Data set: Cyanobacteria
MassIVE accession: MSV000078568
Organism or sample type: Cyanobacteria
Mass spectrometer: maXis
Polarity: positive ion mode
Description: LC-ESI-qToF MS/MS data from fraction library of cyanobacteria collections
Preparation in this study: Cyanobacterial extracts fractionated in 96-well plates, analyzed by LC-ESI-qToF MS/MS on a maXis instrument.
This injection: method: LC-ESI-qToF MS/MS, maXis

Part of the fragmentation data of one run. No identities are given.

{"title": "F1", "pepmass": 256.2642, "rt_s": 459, "peak_mz": [256.264,253.174,214.913], "intensity": [100.0,5.8,5.4]}

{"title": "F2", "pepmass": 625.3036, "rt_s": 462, "peak_mz": [625.304,479.247,552.269,480.244,623.390,622.375,565.288,623.243,596.260,553.281,93.067,502.235,551.261,431.189,216.927,386.207,461.317,109.067,301.129,479.327,496.210,580.125], "intensity": [100.0,22.6,19.5,19.2,18.6,15.3,12.8,12.6,12.1,10.0,9.8,9.8,9.8,9.6,9.4,9.4,9.4,9.0,9.0,8.6,8.6,8.6]}

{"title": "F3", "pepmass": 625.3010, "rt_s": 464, "peak_mz": [625.298,623.381,552.268,566.244,567.252,623.367,567.302,479.243,622.362,565.282,566.285,389.189,521.302,274.196,548.270,623.497,623.251,129.994,590.428,553.271,356.919,166.090], "intensity": [100.0,20.1,17.0,11.1,11.0,9.4,7.8,7.5,7.4,7.1,6.9,6.8,6.8,6.7,6.3,6.3,6.1,6.0,5.8,5.6,5.4,5.3]}

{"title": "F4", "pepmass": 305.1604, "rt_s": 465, "peak_mz": [261.143,218.866,230.098,281.164,303.236,179.141,303.093,162.828,109.102,159.129,101.033,149.024,275.205,289.186,137.061,208.168,225.978,303.180], "intensity": [100.0,86.7,85.0,83.3,83.3,81.7,81.7,80.0,78.3,75.0,70.0,68.3,68.3,65.0,63.3,58.3,58.3,58.3]}

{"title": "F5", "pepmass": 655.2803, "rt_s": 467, "peak_mz": [655.279,568.262,550.250,653.414,479.239,569.278,652.512,135.002,653.254,535.235,624.258,653.381,443.232,478.348,514.711,265.964,173.048,529.193,424.889,486.228,635.948,553.255], "intensity": [100.0,15.4,14.1,10.7,10.1,8.3,6.8,6.7,6.1,6.0,6.0,6.0,5.9,5.9,5.9,5.7,5.6,5.6,5.4,5.3,5.3,5.2]}

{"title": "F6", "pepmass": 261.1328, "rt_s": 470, "peak_mz": [261.131,259.076,259.114,239.123,178.989,161.141,219.202,238.949,126.955,219.069,76.001,215.003,225.114,259.282,187.058,258.970,226.074,259.214,247.015], "intensity": [100.0,9.8,8.7,7.7,7.0,6.9,6.9,6.8,6.6,6.1,5.9,5.8,5.6,5.6,5.4,4.7,4.6,4.6,4.5]}

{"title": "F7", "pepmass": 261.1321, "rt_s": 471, "peak_mz": [261.131,259.117,259.286,259.050,227.125,149.075,239.123,130.958,220.929,208.142,259.172,247.124,258.282,123.937,212.907,137.131,219.099], "intensity": [100.0,13.6,12.0,8.8,8.2,7.5,7.3,7.0,7.0,6.2,6.1,5.8,5.8,5.6,5.6,5.5,5.5]}

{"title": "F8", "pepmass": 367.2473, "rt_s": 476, "peak_mz": [367.246,365.141,333.686,142.078,178.170,365.202,361.237,114.095,363.135,255.113,350.246,151.106,301.177,263.128,302.069,344.216,254.849,324.358,227.128,289.078,364.364,311.192], "intensity": [100.0,9.2,8.9,8.6,8.3,8.0,7.9,7.7,7.4,7.0,6.7,6.5,6.5,6.4,6.2,6.1,5.9,5.9,5.7,5.7,5.7,5.4]}

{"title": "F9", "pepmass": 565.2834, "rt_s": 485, "peak_mz": [565.280,492.249,493.254,433.236,506.268,477.235,430.913,362.930,395.794,165.086,195.138,311.182,389.194,529.797,205.201,309.212,220.920,233.075,158.963,173.103,492.336,536.216], "intensity": [100.0,40.3,21.9,19.8,10.6,10.1,9.8,8.7,8.4,7.7,7.3,7.3,7.3,7.3,7.2,7.2,7.0,6.9,6.7,6.7,6.7,6.7]}

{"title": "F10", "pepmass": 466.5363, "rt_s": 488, "peak_mz": [466.534,463.782,463.299,464.273,302.138,456.750,288.938,215.114,252.937,464.751,293.122,394.204,175.149,391.324,337.243,438.147,452.274,283.169,283.987,373.831,377.380,401.233], "intensity": [100.0,12.1,11.5,8.7,6.8,6.8,6.5,5.7,5.7,5.7,5.6,5.5,5.3,5.3,5.2,5.2,5.2,5.1,4.8,4.8,4.8,4.8]}

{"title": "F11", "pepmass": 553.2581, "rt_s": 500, "peak_mz": [553.257,551.354,425.685,548.121,419.188,494.978,531.714,551.452,275.195,352.918,418.880,550.444,304.967,482.824,226.948,276.210,467.846,349.145,375.816,391.328,416.866,174.024], "intensity": [100.0,17.4,6.6,5.7,5.6,4.6,4.6,4.6,4.5,4.5,4.4,4.4,4.2,4.2,4.0,4.0,4.0,3.9,3.9,3.9,3.9,3.8]}

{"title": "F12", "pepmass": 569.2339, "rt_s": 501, "peak_mz": [569.227,362.924,430.910,263.170,177.112,402.170,288.927,294.952,299.955,233.176,312.306,467.303,202.057,566.459,213.101,275.198,401.261,567.389,239.238,247.208,456.133,166.090], "intensity": [100.0,17.2,9.2,8.7,8.5,8.2,8.0,7.9,7.6,7.4,7.4,7.3,6.9,6.9,6.7,6.7,6.7,6.7,6.6,6.6,6.6,6.4]}

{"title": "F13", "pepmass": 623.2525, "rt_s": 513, "peak_mz": [623.248,536.237,519.231,564.230,491.202,216.924,501.228,520.256,478.221,621.523,534.244,621.258,159.106,521.218,577.251,329.857,374.902,475.244,429.781,275.208,591.294,488.217], "intensity": [100.0,13.2,11.1,9.7,9.3,8.7,8.4,7.5,6.9,6.1,6.0,5.8,5.6,5.6,5.6,5.4,5.4,5.4,5.3,5.2,5.2,5.1]}

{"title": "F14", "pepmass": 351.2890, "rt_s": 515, "peak_mz": [351.287,349.180,333.277,334.273,293.286,311.291,296.251,313.285,199.162,174.092,140.916,227.050,205.195,235.210,157.122,227.196,135.117,155.914,207.981,125.128,159.121,271.130], "intensity": [100.0,11.5,7.1,2.7,2.0,2.0,1.6,1.5,1.4,1.4,1.2,1.2,1.2,1.2,1.2,1.2,1.1,1.1,1.1,1.1,1.1,1.1]}

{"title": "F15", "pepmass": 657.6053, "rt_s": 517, "peak_mz": [311.294,293.283,312.298,185.154,199.168,241.213,275.273,227.200,213.184,167.144,255.232,294.289,171.137,163.147], "intensity": [100.0,19.9,14.4,9.7,8.9,7.8,7.3,6.5,5.7,5.2,4.6,4.4,4.3,4.2]}

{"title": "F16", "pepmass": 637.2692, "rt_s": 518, "peak_mz": [637.264,550.257,491.243,551.261,563.225,492.248,501.223,535.230,502.234,577.253,521.215,505.261,549.238,635.480,567.295,490.238,311.294,635.423,312.296,223.817,578.238,283.186], "intensity": [100.0,27.2,11.0,9.0,6.2,4.7,3.1,3.1,2.8,2.4,1.7,1.7,1.7,1.6,1.5,1.3,1.3,1.3,1.3,1.3,1.2,1.2]}

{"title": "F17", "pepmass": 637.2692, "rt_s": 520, "peak_mz": [637.263,550.255,491.243,551.258,501.218,563.224,492.246,552.260,564.233,518.238,521.219,535.231,502.229,473.239,532.246,505.258,351.289,537.276,486.201,474.286,477.229,557.268], "intensity": [100.0,88.0,32.2,30.3,19.5,15.8,14.7,9.7,8.6,8.4,7.3,7.2,6.8,6.7,6.5,5.6,5.3,5.1,5.1,4.6,4.6,4.6]}

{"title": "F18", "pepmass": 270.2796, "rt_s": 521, "peak_mz": [270.280,115.062,152.954,151.116,167.138,206.140,251.227,223.201,251.201,109.100], "intensity": [100.0,10.4,10.4,10.2,10.2,9.1,8.9,8.1,7.9,7.4]}

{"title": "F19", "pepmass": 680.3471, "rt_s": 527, "peak_mz": [662.333,663.334,680.341,586.312,678.448,602.316,678.490,530.232,465.223,574.324,226.952,473.186,473.961,678.473,575.319,556.897,300.945,447.790,120.081,287.206,331.155,415.786], "intensity": [100.0,37.7,31.3,25.7,18.2,17.8,16.8,14.1,13.7,13.0,12.6,11.4,11.4,11.4,11.0,10.8,10.6,10.6,10.1,10.1,10.1,9.9]}

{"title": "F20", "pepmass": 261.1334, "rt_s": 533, "peak_mz": [261.129,259.279,259.115,238.127,259.252,201.868,199.140,259.303,171.062], "intensity": [100.0,13.0,7.3,7.2,7.2,6.9,6.4,5.6,5.5]}

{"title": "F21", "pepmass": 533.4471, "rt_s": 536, "peak_mz": [533.443,372.361,530.370,531.329,516.237,238.967,105.068,162.115,186.085,428.383,132.081,251.158,506.212,517.265,430.381,531.838,104.060,265.224,268.185,133.098,174.029,394.350], "intensity": [100.0,24.8,19.6,18.6,13.0,11.0,10.8,10.6,10.6,10.4,10.0,10.0,9.8,9.8,9.6,9.6,9.4,9.4,9.4,9.0,8.8,8.6]}

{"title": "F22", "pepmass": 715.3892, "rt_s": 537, "peak_mz": [711.470,712.473,711.540,142.940,226.949,713.475,524.829,315.196,446.367,502.851,164.923,191.108,368.173,332.150,620.836,509.302,594.429,711.303,579.904,415.072,511.902,647.939], "intensity": [100.0,26.4,11.0,8.9,8.9,8.6,7.8,7.4,7.4,7.1,6.8,6.6,6.5,6.4,6.2,6.1,6.1,5.8,5.7,5.4,5.4,5.4]}

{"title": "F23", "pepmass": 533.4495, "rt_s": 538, "peak_mz": [533.443,372.364,515.425,362.941,263.134,468.448,505.272,531.452,258.832,261.127,105.072,247.863,252.161,106.076,428.373,191.039,282.313,474.243,104.058,452.858,530.544,132.079], "intensity": [100.0,17.1,9.9,7.2,6.9,6.7,6.7,6.5,6.4,6.4,6.2,6.2,6.2,6.0,6.0,5.9,5.8,5.7,5.5,5.5,5.5,5.4]}

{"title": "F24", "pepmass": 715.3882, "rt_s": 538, "peak_mz": [711.470,712.471,713.471,142.957,710.449,668.421,383.310,430.938,710.512,582.326,289.917,331.171,321.150,669.427,711.882,306.809,349.888,647.422,362.717,394.820], "intensity": [100.0,26.8,12.8,5.6,5.6,5.5,5.2,5.2,5.2,5.0,4.7,4.7,4.5,4.5,4.4,4.3,4.2,4.2,4.1,4.1]}

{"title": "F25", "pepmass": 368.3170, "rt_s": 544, "peak_mz": [368.315,327.261,235.913,253.107,263.131,310.112,237.935,366.194,229.082,310.280,263.241,328.265,127.155,240.255,251.912,253.155,349.278,154.123,252.873,280.300,328.297,355.780], "intensity": [100.0,32.9,4.5,4.5,4.3,4.3,4.2,3.9,3.7,3.7,3.6,3.6,3.5,3.5,3.5,3.5,3.5,3.4,3.4,3.4,3.4,3.3]}

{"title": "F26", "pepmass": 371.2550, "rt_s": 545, "peak_mz": [371.253,327.262,328.264,368.316,369.322], "intensity": [100.0,30.5,7.2,6.5,4.5]}

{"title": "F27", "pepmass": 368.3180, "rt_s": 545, "peak_mz": [368.315,327.264,291.213,337.258,283.193,337.207,140.149,327.203,350.310,301.222,257.234,326.336,109.098,292.260,279.142,202.032,365.235,105.072,281.167,340.313,339.247], "intensity": [100.0,39.6,10.7,10.5,9.0,9.0,8.8,8.6,8.6,8.2,7.8,7.8,7.6,7.2,7.0,6.9,6.9,6.7,6.7,6.7,6.5]}

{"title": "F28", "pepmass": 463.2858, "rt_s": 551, "peak_mz": [338.390,242.292,440.229,440.801,189.812,407.701,250.206,424.184,393.209,155.023,287.122,338.355,425.185,184.890,185.163,186.930,220.099,133.085,188.903,255.908,419.084,214.253], "intensity": [100.0,73.1,69.2,61.5,58.9,58.9,56.4,56.4,55.1,52.5,52.5,52.5,52.5,50.0,50.0,48.7,48.7,47.4,47.4,47.4,47.4,44.9]}

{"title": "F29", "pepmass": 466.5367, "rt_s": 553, "peak_mz": [466.535,463.284,464.229,338.368,463.781,270.316,365.148,309.867,331.932,337.829,339.389,106.951,327.930,206.074,175.097,398.900,464.803,199.092,353.262,447.466,204.930,213.200], "intensity": [100.0,7.2,4.3,3.8,3.1,3.0,3.0,2.9,2.9,2.9,2.9,2.8,2.7,2.6,2.6,2.6,2.5,2.4,2.4,2.4,2.4,2.4]}

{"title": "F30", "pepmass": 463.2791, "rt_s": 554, "peak_mz": [227.137,385.234,460.339,183.186,238.961,153.052,459.174,460.787,461.197,315.706,239.879,359.220,267.062,277.140,339.396,155.152,186.085,393.217], "intensity": [100.0,100.0,100.0,89.8,89.8,87.8,87.8,87.8,87.8,83.7,77.6,77.6,73.5,73.5,73.5,71.4,71.4,65.3]}

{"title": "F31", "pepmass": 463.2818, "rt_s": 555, "peak_mz": [463.288,456.750,339.381,225.912,396.174,332.099,269.968,393.211,280.160,461.189,221.009,461.283,433.246,280.054,305.148,399.278,461.223,147.104,199.218,338.379], "intensity": [100.0,68.4,64.2,54.7,51.6,50.5,48.4,48.4,47.4,47.4,46.3,46.3,45.3,44.2,44.2,43.1,42.1,41.1,37.9,35.8]}

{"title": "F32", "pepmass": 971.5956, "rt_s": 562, "peak_mz": [971.587,883.509,884.511,838.853,226.951,347.099,362.929,953.570,430.916,968.677,463.150,464.872,591.319,499.109,169.037,201.147,445.263,498.318,359.094,801.477,902.176,266.977], "intensity": [100.0,25.3,20.4,17.0,16.5,14.2,13.3,10.7,10.5,9.7,9.6,9.6,9.6,9.4,9.2,9.2,9.2,9.2,9.0,9.0,9.0,8.8]}

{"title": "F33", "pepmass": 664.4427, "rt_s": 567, "peak_mz": [664.438,226.951,661.964,662.457,661.455,629.330,662.942,121.104,424.894,380.794,177.119,653.936,662.390,275.186,327.941,625.368,174.941,570.335,480.719,614.979,629.850,594.842], "intensity": [100.0,26.6,21.8,19.9,18.4,17.6,16.7,14.2,13.8,13.6,12.3,11.9,11.7,11.1,10.7,10.7,10.3,10.3,10.0,10.0,9.8,9.6]}

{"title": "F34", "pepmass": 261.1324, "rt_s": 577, "peak_mz": [261.133,259.076,219.078,259.121,201.850], "intensity": [100.0,8.8,7.7,7.7,7.5]}

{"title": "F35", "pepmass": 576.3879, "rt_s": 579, "peak_mz": [576.383,574.432,574.385,573.351,558.495,573.911,304.182,174.944,561.952,565.889,372.167,510.277,177.122,432.338,382.189,210.119,573.416,437.002,479.040,275.195,265.149,442.871], "intensity": [100.0,33.7,30.0,21.9,20.4,20.4,20.0,19.6,19.6,19.6,18.5,17.8,17.4,16.7,16.3,15.9,15.9,15.6,15.6,15.2,14.8,14.8]}

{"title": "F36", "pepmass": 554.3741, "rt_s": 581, "peak_mz": [554.371,551.343,552.380,543.403,509.989,551.524,276.153,276.944,504.767,552.565,551.890,282.316,421.890,488.314,152.069,314.275,298.169,401.332,494.446,540.992,551.630,552.634], "intensity": [100.0,23.4,14.8,10.6,10.1,9.5,9.1,8.0,7.8,7.8,7.6,7.3,7.1,7.1,7.0,7.0,6.8,6.8,6.8,6.8,6.8,6.8]}

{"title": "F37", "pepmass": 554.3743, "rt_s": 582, "peak_mz": [554.370,551.354,552.362,551.495,543.388,417.244,170.082,405.257,259.121,184.898,444.847,267.221,422.329,481.723,551.294,551.701,282.313,385.359,420.797,289.098,486.351,550.145], "intensity": [100.0,35.9,24.6,14.6,13.7,10.0,9.8,9.1,8.6,8.4,8.4,8.0,8.0,7.8,7.8,7.6,7.3,7.3,7.3,7.1,7.1,6.9]}

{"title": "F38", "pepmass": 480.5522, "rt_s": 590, "peak_mz": [480.547,313.162,358.266,478.548,226.948,282.326,232.135,477.813,148.971,157.122,376.198,423.377,155.071,254.277,347.255,442.311,260.240], "intensity": [100.0,13.2,12.7,12.3,10.1,10.1,9.6,9.6,9.4,9.4,9.2,9.0,8.8,8.6,8.6,8.6,8.1]}

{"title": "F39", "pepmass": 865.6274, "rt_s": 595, "peak_mz": [865.621,294.941,660.791,226.948,701.101,275.189,362.938,129.987,301.218,227.966,710.778,768.344,216.924,257.911,200.949,767.583,90.974,253.881,468.530,713.350,168.954,430.925], "intensity": [100.0,14.7,10.9,10.7,9.7,9.0,9.0,8.5,8.5,8.4,7.9,7.9,7.7,7.5,7.4,7.4,7.2,7.2,7.2,7.2,7.0,7.0]}

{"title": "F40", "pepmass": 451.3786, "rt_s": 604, "peak_mz": [451.374,413.260,449.480,173.078,419.251,348.279,448.232,385.169,226.950,449.293,279.155,382.838,244.948,238.153,393.205,449.192,199.168,410.938,384.200,394.378,449.349,410.350], "intensity": [100.0,11.7,7.6,6.2,5.4,5.3,5.2,5.1,5.0,5.0,4.9,4.9,4.5,4.4,4.3,4.3,4.1,4.0,3.8,3.8,3.8,3.7]}

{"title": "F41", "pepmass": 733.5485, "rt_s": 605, "peak_mz": [733.544,702.843,226.945,362.941,266.954,542.363,177.120,324.867,707.857,338.901,409.133,729.472,135.117,444.716,639.456,667.816,425.341,563.534,346.120,603.518,510.853,667.415], "intensity": [100.0,14.6,13.8,11.9,11.5,11.1,10.9,10.9,10.6,10.2,9.8,9.8,9.6,9.6,9.6,9.2,9.0,8.8,8.6,8.6,8.3,8.3]}

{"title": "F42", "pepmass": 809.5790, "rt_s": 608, "peak_mz": [809.570,226.953,430.904,161.124,330.917,128.957,521.624,806.880,313.274,289.257,524.861,477.325,455.279,540.700,557.028,566.887,435.198,463.988,499.887,321.864,364.892,759.707], "intensity": [100.0,15.6,11.6,10.4,10.2,9.4,8.2,8.2,8.0,7.8,7.7,7.5,7.3,7.3,7.3,7.3,7.1,7.1,7.1,7.0,7.0,7.0]}

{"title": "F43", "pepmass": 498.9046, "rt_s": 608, "peak_mz": [226.951,158.964,320.868,362.924,388.844,227.956,363.927,496.562,497.384,495.571,463.075,457.205,133.082,496.826,463.259,445.804,495.806,366.125,463.795,496.125,496.249,155.031], "intensity": [100.0,25.9,23.7,20.8,19.2,16.8,13.7,13.0,12.7,11.6,9.8,9.4,9.2,9.2,9.0,8.9,8.9,8.3,8.3,8.3,8.3,8.1]}

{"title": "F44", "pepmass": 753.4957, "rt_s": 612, "peak_mz": [753.494,751.525,430.919,226.950,498.383,481.268,732.567,737.469,476.277,200.127,314.325,663.785,158.963,695.400,458.384,242.928,391.002,609.856,750.553,265.964,280.913,372.916], "intensity": [100.0,9.2,8.4,6.8,4.7,4.6,4.4,4.3,4.2,4.1,4.1,4.1,4.0,4.0,3.8,3.7,3.7,3.6,3.6,3.5,3.5,3.5]}

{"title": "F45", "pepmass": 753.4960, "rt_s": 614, "peak_mz": [753.487,709.508,158.961,226.952,749.474,720.558,751.533,197.979,265.117,584.288,692.695,239.260,719.992,511.677,447.909,243.940,345.021,412.210,655.499,133.082,597.811,750.557], "intensity": [100.0,10.9,9.6,8.7,8.7,8.1,7.9,7.8,7.7,7.3,7.0,6.9,6.9,6.8,6.6,6.2,6.2,5.7,5.6,5.5,5.5,5.5]}

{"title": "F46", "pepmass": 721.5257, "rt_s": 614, "peak_mz": [721.520,719.409,719.500,474.379,719.810,226.948,242.932,543.542,196.218,695.993,184.238,310.838,266.284,258.231,343.039,649.444,424.897,158.967,472.887,518.794,186.085,284.299], "intensity": [100.0,11.0,10.4,8.1,7.3,6.7,5.4,5.4,5.0,5.0,4.8,4.7,4.6,4.5,4.4,4.3,4.1,4.0,4.0,4.0,3.9,3.9]}

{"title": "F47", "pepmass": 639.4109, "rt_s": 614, "peak_mz": [639.404,62.887,569.306,636.402,250.880,412.376,433.009,514.273,311.287,362.918,637.761,226.952,243.092,383.089,569.042,472.930,613.258,218.075,283.253,295.231,336.914,430.904], "intensity": [100.0,12.9,12.3,9.9,9.7,9.3,9.3,8.9,8.7,8.7,8.7,8.3,7.9,7.9,7.9,7.5,7.5,7.3,7.3,7.3,7.3,7.3]}

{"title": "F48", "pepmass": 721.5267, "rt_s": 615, "peak_mz": [721.520,226.951,719.812,474.373,486.341,717.634,158.963,719.192,533.151,652.507,236.147,450.815,128.032,537.572,576.946,559.281,583.894,655.352,163.108,371.166,652.776,657.335], "intensity": [100.0,16.4,14.7,11.9,10.7,8.5,8.0,6.3,5.9,5.2,4.9,4.9,4.8,4.8,4.8,4.7,4.7,4.6,4.5,4.5,4.5,4.5]}

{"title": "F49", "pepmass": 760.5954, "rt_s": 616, "peak_mz": [760.587,226.952,216.922,558.886,371.162,158.967,135.004,149.094,245.191,481.495,758.465,291.234,414.938,681.541,715.407,715.519,229.103,430.916,656.534,583.865,242.922,220.929], "intensity": [100.0,73.3,57.4,56.4,55.5,53.5,50.5,50.5,48.5,48.5,48.5,45.6,45.6,45.6,45.6,45.6,44.6,44.6,44.6,43.6,42.6,41.6]}

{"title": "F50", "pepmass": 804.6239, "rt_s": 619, "peak_mz": [226.950,158.961,362.924,522.587,200.961,329.160,801.525,133.087,668.891,800.910,289.253,324.874,681.239,791.660,291.183,710.640,787.568,177.125,401.799,737.501,605.896,362.952], "intensity": [100.0,38.9,27.3,16.0,15.1,15.1,14.5,14.2,13.6,13.6,13.1,13.1,13.1,13.1,12.8,12.8,12.8,11.9,11.9,11.9,11.6,11.3]}

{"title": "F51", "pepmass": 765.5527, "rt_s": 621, "peak_mz": [765.547,750.587,751.584,734.594,226.955,158.965,497.301,735.599,528.394,430.903,498.899,475.376,563.832,630.689,679.454,752.623,362.932,286.879,712.738,456.374,380.926,457.818], "intensity": [100.0,6.3,4.4,3.1,2.9,2.8,2.6,2.6,2.5,2.1,2.1,2.0,1.9,1.8,1.8,1.8,1.7,1.7,1.7,1.6,1.6,1.6]}

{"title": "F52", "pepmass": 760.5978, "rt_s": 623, "peak_mz": [760.587,726.471,135.120,165.099,758.641,282.126,350.842,247.196,656.534,184.068,209.085,757.504,183.100,211.142,516.460,624.855,634.867,134.092,352.897,396.761,554.758,197.979], "intensity": [100.0,78.4,76.1,67.0,65.9,60.2,58.0,56.8,56.8,53.4,52.3,51.1,50.0,50.0,48.9,48.9,48.9,47.7,47.7,47.7,47.7,46.6]}

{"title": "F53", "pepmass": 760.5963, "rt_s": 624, "peak_mz": [760.586,757.472,758.647,226.947,315.915,184.073,522.597,632.965,158.983,438.326,218.240,291.222,560.156,158.964,758.473,157.104,502.173,552.865,693.528,640.951,513.515,624.820], "intensity": [100.0,62.5,47.6,47.0,37.5,35.7,33.9,30.3,29.8,29.2,28.6,28.0,28.0,27.4,27.4,26.2,26.2,26.2,25.6,25.0,24.4,23.8]}

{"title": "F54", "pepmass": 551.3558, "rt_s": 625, "peak_mz": [551.355,509.310,528.003,548.468,549.486,189.048,199.092,465.524,464.511,520.666,200.107,416.903,481.260,549.531,481.185,268.257,290.148,349.286,479.271,482.282,216.831,249.137], "intensity": [100.0,17.7,15.3,13.2,12.6,11.3,11.3,11.3,10.3,10.3,9.5,9.5,9.5,9.2,9.0,8.6,8.6,8.6,8.4,8.4,8.2,8.0]}

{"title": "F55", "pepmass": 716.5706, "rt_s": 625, "peak_mz": [226.954,713.483,699.535,589.060,406.958,714.609,714.343,509.738,713.428,379.940,582.773,320.861,456.410,628.771,258.967,270.317,542.256,565.123,670.493,264.932,666.937,714.018], "intensity": [100.0,94.8,92.2,70.1,68.8,67.5,66.2,63.6,58.4,57.1,57.1,55.8,55.8,55.8,54.5,53.2,53.2,53.2,53.2,51.9,51.9,51.9]}

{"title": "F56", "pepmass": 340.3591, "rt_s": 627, "peak_mz": [340.356,338.343,178.021,177.159,321.304,338.846,317.878,311.737], "intensity": [100.0,6.1,6.0,5.5,5.1,4.9,4.6,4.5]}

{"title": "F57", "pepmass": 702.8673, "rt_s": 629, "peak_mz": [430.915,226.951,362.924,158.963,431.909,498.898,294.941,566.887,197.970,326.997,690.434,247.177,634.878,700.578,252.886,258.973,566.983,535.354,571.047,432.915,431.005,633.841], "intensity": [100.0,86.0,35.7,28.9,23.4,23.2,19.0,17.4,10.8,10.3,9.9,8.7,8.7,8.7,8.5,8.4,8.4,8.2,8.2,8.0,7.9,7.5]}

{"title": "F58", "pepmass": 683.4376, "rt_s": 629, "peak_mz": [683.435,243.126,679.494,226.948,681.516,614.353,243.101,680.509,158.961,489.480,209.045,555.236,648.101,224.977,244.970,495.336,650.393,197.973,411.152,163.077,488.781,247.835], "intensity": [100.0,15.9,13.6,12.0,10.3,9.9,9.6,9.6,9.4,9.0,8.9,8.7,8.7,8.5,8.5,8.5,8.3,7.8,7.8,7.6,7.6,7.4]}

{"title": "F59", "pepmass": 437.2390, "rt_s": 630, "peak_mz": [437.236,435.359,320.865,434.356,320.284,435.253,435.734,403.289,369.898,149.019,233.033,242.928,435.448,301.968,308.988,372.843,158.961,184.884,301.180,346.783,252.870,434.201], "intensity": [100.0,12.6,10.7,10.2,8.3,8.1,8.1,8.0,7.6,7.5,7.1,7.1,7.0,6.8,6.6,6.5,5.9,5.9,5.9,5.9,5.8,5.6]}

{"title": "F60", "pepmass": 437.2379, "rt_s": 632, "peak_mz": [437.234,184.889,434.357,435.355,320.861,186.887,301.789,165.017,435.290,219.034,342.232,298.008,301.166,252.873], "intensity": [100.0,14.6,12.9,11.5,7.7,6.8,6.2,5.7,5.7,5.3,5.3,5.1,4.9,4.7]}

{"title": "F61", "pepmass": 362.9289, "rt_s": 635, "peak_mz": [226.951,158.963,360.320,359.355,159.963,320.077,257.199,310.304,361.146,324.859,361.241,227.960,156.942,361.324,230.131,250.885,197.973,155.956,361.188,129.987,185.889,149.022], "intensity": [100.0,84.5,8.4,6.6,6.5,6.5,6.4,6.2,6.2,6.1,6.1,5.6,5.5,5.3,5.1,5.1,5.0,4.8,4.8,4.7,4.6,4.3]}

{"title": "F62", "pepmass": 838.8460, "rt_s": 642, "peak_mz": [226.950,702.867,430.915,362.925,635.874,566.886,634.875,294.939,431.911,770.847,403.293,244.942,158.967,230.987,498.898,771.484,636.907,419.308,659.915,283.093,772.952,321.158], "intensity": [100.0,39.6,25.7,20.8,16.2,13.7,13.3,12.9,12.3,12.3,11.3,9.9,9.7,9.7,9.7,9.3,9.1,8.9,8.7,8.5,8.5,8.3]}

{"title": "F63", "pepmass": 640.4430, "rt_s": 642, "peak_mz": [640.436,443.270,629.785,637.387,226.948,460.223,638.486,159.966,269.863,209.085,227.056,311.285,442.303,147.060,304.971,366.930,566.894,606.907,604.443,606.407,503.007,220.950], "intensity": [100.0,10.4,10.1,9.7,9.0,8.8,8.5,8.3,8.3,7.9,7.9,7.7,7.6,7.4,7.4,7.4,7.4,7.4,7.2,7.2,7.0,6.7]}
